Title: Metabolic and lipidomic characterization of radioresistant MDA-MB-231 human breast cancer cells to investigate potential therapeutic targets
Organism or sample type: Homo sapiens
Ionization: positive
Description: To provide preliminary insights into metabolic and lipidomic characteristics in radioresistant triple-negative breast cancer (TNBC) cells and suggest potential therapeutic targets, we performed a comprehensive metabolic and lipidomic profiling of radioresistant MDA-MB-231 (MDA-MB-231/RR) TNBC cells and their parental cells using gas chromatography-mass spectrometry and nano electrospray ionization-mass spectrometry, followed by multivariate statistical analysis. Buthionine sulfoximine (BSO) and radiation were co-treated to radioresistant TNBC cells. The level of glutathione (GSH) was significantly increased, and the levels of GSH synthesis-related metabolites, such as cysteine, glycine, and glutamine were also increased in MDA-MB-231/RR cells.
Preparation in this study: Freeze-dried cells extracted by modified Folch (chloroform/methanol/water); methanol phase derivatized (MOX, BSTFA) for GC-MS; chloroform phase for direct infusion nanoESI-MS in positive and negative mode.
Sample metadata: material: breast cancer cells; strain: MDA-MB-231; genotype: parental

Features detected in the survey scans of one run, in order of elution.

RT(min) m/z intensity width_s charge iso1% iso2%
0.20 564.1 3.1e4 2 - - -
0.20 608.8 3.0e4 10 - - -
0.20 744.5 2.3e4 4 1 49 -
0.20 532.4 2.1e4 1 - - -
0.20 806.6 1.8e4 3 - - -
0.20 671.8 1.7e4 3 - - -
0.21 612.0 2.1e4 9 - - -
0.21 794.5 1.9e4 10 - - -
0.21 805.5 1.9e4 3 - - -
0.21 772.8 1.8e4 2 - - -
0.21 626.5 1.8e4 4 - - -
0.21 985.7 2.6e4 1 - - -
0.21 799.5 2.1e4 3 - - -
0.21 791.3 1.9e4 6 - - -
0.21 775.8 2.1e4 6 - - -
0.21 747.5 2.0e4 2 - - -
0.21 821.7 1.9e4 7 - - -
0.21 584.7 1.8e4 3 - - -
0.21 598.8 1.8e4 2 - - -
0.21 774.7 2.3e4 5 - - -
0.21 679.9 2.1e4 4 - - -
0.21 586.2 1.8e4 7 - - -
0.21 578.9 3.5e4 8 - - -
0.21 896.4 2.6e4 9 - - -
0.21 592.2 2.0e4 4 - - -
0.21 986.3 1.9e4 1 1 80 -
0.21 780.4 1.8e4 3 - - -
0.21 1087.1 1.7e4 2 1 57 -
0.22 746.6 3.3e4 6 - - -
0.22 1014.3 2.8e4 11 1 52 -
0.22 808.8 2.6e4 2 - - -
0.22 895.0 2.5e4 10 - - -
0.22 1035.2 2.4e4 3 - - -
0.22 678.2 1.9e4 1 - - -
0.22 1009.5 3.6e4 2 - - -
0.22 796.5 2.7e4 5 - - -
0.22 564.7 2.2e4 4 - - -
0.22 685.2 2.1e4 4 - - -
0.22 825.5 2.0e4 2 - - -
0.22 773.2 1.8e4 7 - - -
0.22 551.1 1.8e4 1 - - -
0.22 504.6 1.8e4 2 - - -
0.22 593.2 2.9e4 4 - - -
0.22 610.5 2.5e4 1 - - -
0.22 1038.5 2.0e4 7 - - -
0.22 719.6 1.9e4 10 - - -
0.22 612.5 1.9e4 1 - - -
0.22 1033.0 1.8e4 6 - - -
0.22 834.0 1.8e4 1 - - -
0.22 896.2 2.9e4 4 - - -
0.22 595.8 2.2e4 13 - - -
0.22 850.7 2.0e4 2 - - -
0.22 750.4 1.8e4 3 - - -
0.22 706.6 2.6e4 7 - - -
0.22 626.9 2.5e4 12 1 47 -
0.22 684.1 2.5e4 4 - - -
0.22 630.9 2.3e4 3 - - -
0.22 812.4 2.2e4 19 - - -
0.22 1035.7 2.1e4 2 - - -
0.22 757.7 1.9e4 2 - - -
0.22 835.2 1.9e4 9 - - -
0.22 675.9 1.9e4 5 - - -
0.22 1043.7 1.8e4 2 - - -
0.22 640.3 1.8e4 2 - - -
0.23 815.2 2.5e4 1 - - -
0.23 704.4 2.7e4 9 1 58 -
0.23 985.4 2.4e4 6 - - -
0.23 836.4 1.8e4 4 - - -
0.23 721.7 1.7e4 1 - - -
0.23 817.8 3.3e4 4 - - -
0.23 782.6 2.7e4 5 - - -
0.23 808.6 2.8e4 7 - - -
0.23 508.6 2.7e4 9 - - -
0.23 830.9 2.3e4 3 - - -
0.23 614.8 2.2e4 3 - - -
0.23 735.5 2.0e4 3 - - -
0.23 1034.9 1.9e4 3 - - -
0.23 1009.1 3.4e4 5 - - -
0.23 748.5 2.8e4 4 - - -
0.23 796.6 2.5e4 10 - - -
0.23 608.3 2.4e4 4 - - -
0.23 687.3 2.3e4 11 - - -
0.23 721.4 2.2e4 5 - - -
0.23 798.6 2.2e4 5 - - -
0.23 823.6 2.2e4 10 - - -
0.23 1034.2 2.1e4 6 - - -
0.23 687.8 2.0e4 4 - - -
0.23 1068.4 2.0e4 3 - - -
0.23 685.1 1.9e4 4 - - -
0.23 944.3 1.8e4 3 - - -
0.23 837.0 1.7e4 1 - - -
0.24 609.1 2.4e4 4 - - -
0.24 784.1 2.4e4 2 - - -
0.24 1061.3 2.2e4 2 - - -
0.24 783.4 2.2e4 4 - - -
0.24 703.1 1.9e4 2 - - -
0.24 790.7 1.9e4 2 - - -
0.24 616.1 1.8e4 2 - - -
0.24 703.5 2.8e4 5 - - -
0.24 759.7 2.6e4 1 - - -
